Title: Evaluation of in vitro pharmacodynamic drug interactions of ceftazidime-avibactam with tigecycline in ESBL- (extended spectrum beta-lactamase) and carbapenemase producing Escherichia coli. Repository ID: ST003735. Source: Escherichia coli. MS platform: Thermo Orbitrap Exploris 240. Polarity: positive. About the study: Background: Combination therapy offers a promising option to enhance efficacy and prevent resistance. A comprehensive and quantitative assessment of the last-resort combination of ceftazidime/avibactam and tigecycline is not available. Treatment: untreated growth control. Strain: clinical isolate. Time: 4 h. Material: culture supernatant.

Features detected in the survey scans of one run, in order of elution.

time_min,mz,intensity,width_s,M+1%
0.85,529.2975,5.4e5,5,-
0.85,600.3347,5.3e5,4,-
0.85,851.5580,5.2e5,3,-
0.85,247.1439,5.2e5,15,-
0.86,374.2283,1.7e6,17,-
0.86,498.3029,1.5e6,5,-
0.86,429.2704,1.2e6,8,-
0.86,553.8007,1.1e6,6,63
0.86,511.2869,9.2e5,6,-
0.86,612.3342,7.4e5,4,-
0.88,385.2443,1.0e6,8,-
0.89,303.2137,1.4e6,6,-
0.89,376.2551,1.3e6,6,-
0.89,489.2369,1.3e6,12,-
0.89,571.4171,5.2e5,6,-
0.91,411.2599,1.9e6,16,27
0.91,527.2819,8.5e5,9,-
0.91,397.2443,5.9e5,13,-
0.91,195.1224,5.5e5,7,-
0.92,118.0861,4.6e6,20,-
0.92,415.2548,3.6e6,12,19
0.92,497.2713,2.4e6,10,31
0.92,225.1232,9.6e5,16,-
0.92,440.2501,9.4e5,11,25
0.92,519.2535,6.5e5,6,-
0.92,179.1541,6.5e5,11,-
0.92,433.2424,6.3e5,8,-
0.92,243.1701,6.0e5,19,-
0.94,132.1017,6.5e6,26,-
0.94,463.2887,2.9e6,9,24
0.94,227.1388,2.7e6,16,-
0.94,479.2971,2.2e6,12,-
0.94,270.1923,1.7e6,13,-
0.94,479.2626,1.5e6,10,24
0.94,364.1839,1.2e6,7,-
0.94,380.1580,7.0e5,6,-
0.94,243.1491,6.6e5,9,-
0.94,177.1384,6.3e5,11,-
0.94,707.4305,5.3e5,9,-
0.95,255.1701,3.0e6,12,14
